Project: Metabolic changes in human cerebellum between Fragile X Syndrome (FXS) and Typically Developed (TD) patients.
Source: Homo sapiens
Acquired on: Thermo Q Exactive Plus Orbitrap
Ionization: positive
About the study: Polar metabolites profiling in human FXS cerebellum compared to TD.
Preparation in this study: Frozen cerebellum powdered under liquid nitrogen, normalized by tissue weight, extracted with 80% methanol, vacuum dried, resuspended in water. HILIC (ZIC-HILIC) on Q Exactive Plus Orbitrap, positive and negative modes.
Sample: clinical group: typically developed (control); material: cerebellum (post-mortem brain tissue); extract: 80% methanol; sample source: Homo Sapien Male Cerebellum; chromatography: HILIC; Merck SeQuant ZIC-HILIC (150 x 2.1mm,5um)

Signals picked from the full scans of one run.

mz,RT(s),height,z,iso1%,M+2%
205.035,573,5.0e4,-,-,-
140.082,573,4.7e4,-,-,-
234.145,573,4.5e4,-,-,-
237.164,573,3.7e4,-,-,-
125.038,573,3.6e4,-,-,-
240.968,573,3.5e4,-,-,-
220.004,573,3.4e4,-,-,-
360.947,573,3.0e4,-,-,-
610.184,573,2.9e4,-,-,-
230.175,573,2.7e4,-,-,-
161.129,575,1.0e5,-,-,-
353.114,575,3.6e4,-,-,-
159.986,575,3.2e4,-,-,-
157.097,575,2.6e4,-,-,-
232.140,576,7.8e4,-,-,-
94.066,576,5.5e4,-,-,-
383.218,576,5.1e4,-,-,-
241.180,576,3.5e4,-,-,-
752.515,578,4.4e4,-,-,-
161.096,578,4.3e4,-,-,-
156.102,578,3.3e4,-,-,-
205.086,579,6.7e4,-,-,-
144.102,579,6.1e4,-,-,-
230.102,579,5.0e4,-,-,-
161.111,579,4.9e4,-,-,-
219.134,579,4.2e4,-,-,-
209.059,581,1.9e5,-,-,-
306.005,581,1.5e5,-,-,-
308.001,581,7.7e4,-,-,-
220.133,581,6.7e4,-,-,-
101.116,581,6.0e4,-,-,-
167.107,581,4.8e4,-,-,-
206.139,581,4.2e4,-,-,-
134.064,581,3.8e4,-,-,-
176.092,581,3.5e4,-,-,-
226.107,582,7.3e4,-,-,-
388.181,582,6.5e4,-,-,-
436.342,582,6.1e4,-,-,-
171.138,582,5.1e4,-,-,-
489.361,582,5.0e4,-,-,-
